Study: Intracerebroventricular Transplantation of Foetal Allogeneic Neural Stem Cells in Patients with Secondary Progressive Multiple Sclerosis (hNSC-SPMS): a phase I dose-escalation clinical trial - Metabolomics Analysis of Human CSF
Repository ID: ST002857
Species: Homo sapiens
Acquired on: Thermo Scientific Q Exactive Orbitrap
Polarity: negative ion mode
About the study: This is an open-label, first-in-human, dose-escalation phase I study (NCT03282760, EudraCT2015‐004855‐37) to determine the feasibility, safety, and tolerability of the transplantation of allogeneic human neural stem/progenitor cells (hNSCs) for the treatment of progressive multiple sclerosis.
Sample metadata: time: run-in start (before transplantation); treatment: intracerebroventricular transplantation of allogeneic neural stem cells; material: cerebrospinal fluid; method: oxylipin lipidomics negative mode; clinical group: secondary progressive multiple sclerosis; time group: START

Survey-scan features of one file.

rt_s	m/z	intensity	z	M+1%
136	340.9645	1.3e5	1	18
136	311.0029	9.6e4	-	-
136	291.0161	7.0e4	-	-
136	330.9261	6.9e4	1	28
136	327.9317	3.0e4	-	-
136	267.0725	2.8e4	-	-
136	385.9798	2.6e4	-	-
136	756.0736	2.5e4	-	-
136	215.1649	2.1e4	-	-
136	730.1799	3.0e4	-	-
136	145.9662	2.5e4	-	-
136	155.9505	2.3e4	-	-
136	335.9168	2.2e4	-	-
136	156.9585	2.2e4	-	-
136	207.9308	9.2e4	-	-
136	153.0912	3.7e4	-	-
136	167.0706	2.2e4	-	-
137	137.0234	4.0e4	-	-
137	343.1765	2.1e4	-	-
137	213.0221	5.4e4	-	-
137	339.9196	3.5e4	-	-
137	150.0010	2.9e4	-	-
137	141.0911	2.3e4	-	-
137	183.0657	2.2e4	-	-
137	209.0940	2.7e4	-	-
138	210.9500	2.4e4	-	-
138	287.9418	2.3e4	-	-
139	239.0898	4.6e4	-	-
139	149.0598	2.4e4	-	-
139	283.1555	2.3e4	-	-
139	150.0551	2.2e4	-	-
139	128.0706	2.1e4	-	-
139	385.9637	1.4e5	1	18
139	406.0212	1.3e5	1	17
139	303.1454	3.9e4	-	-
139	341.0649	3.8e4	-	-
139	397.9887	2.9e4	-	-
139	423.9370	2.9e4	-	-
139	474.0088	2.8e4	-	-
139	480.0585	2.8e4	-	-
139	297.0753	3.2e5	1	9
139	361.0236	1.5e5	1	17
139	506.0371	8.3e4	1	28
139	150.9878	6.9e4	-	-
139	395.9922	6.8e4	-	-
139	364.0217	6.4e4	-	-
139	351.1305	6.2e4	-	-
139	185.0816	5.9e4	-	-
139	405.1921	5.5e4	-	-
139	259.0828	5.2e4	-	-
139	576.1162	5.1e4	-	-
139	350.9945	4.8e4	-	-
139	164.8947	4.4e4	-	-
139	329.1762	4.4e4	-	-
139	323.0545	3.4e4	-	-
139	305.0885	3.2e4	-	-
139	329.0736	3.1e4	-	-
139	404.0418	3.0e4	-	-
139	277.0932	2.6e4	-	-
139	243.0878	2.6e4	-	-
139	421.9403	2.6e4	-	-
139	171.9461	2.5e4	-	-
139	351.0685	2.5e4	-	-
139	487.1831	2.4e4	-	-
139	429.0111	2.3e4	-	-
139	153.0548	2.3e4	-	-
139	378.0259	2.1e4	-	-
140	301.0061	1.3e5	-	-
140	286.9699	3.0e4	-	-
140	282.9951	2.9e4	-	-
140	300.0257	7.3e4	-	-
140	145.0860	7.1e4	-	-
140	301.0236	6.2e4	-	-
140	353.0141	3.2e4	-	-
140	302.0055	2.8e4	-	-
140	377.0676	2.4e4	-	-
141	148.9792	4.1e4	-	-
141	240.9110	3.3e4	-	-
141	572.1125	2.1e4	-	-
141	290.9406	2.8e4	-	-
142	257.1396	5.1e4	-	-
142	407.2079	1.1e5	1	25
142	183.0041	7.0e4	-	-
143	303.9890	1.7e5	-	-
143	224.0615	6.7e4	-	-
143	156.9984	3.5e4	-	-
143	245.1396	3.3e4	-	-
143	320.8866	3.1e4	-	-
143	586.9821	2.1e4	-	-
143	411.1582	1.7e5	1	27
143	207.8364	2.8e4	-	-
144	428.0930	3.5e4	-	-
144	465.2131	2.1e4	-	-
144	179.9356	4.3e4	-	-
145	332.9325	3.4e4	-	-
145	204.9662	2.8e4	-	-
145	263.0088	2.8e4	-	-
145	329.9008	2.1e4	-	-
145	375.9328	2.8e5	1	18
145	340.9639	2.1e5	-	-
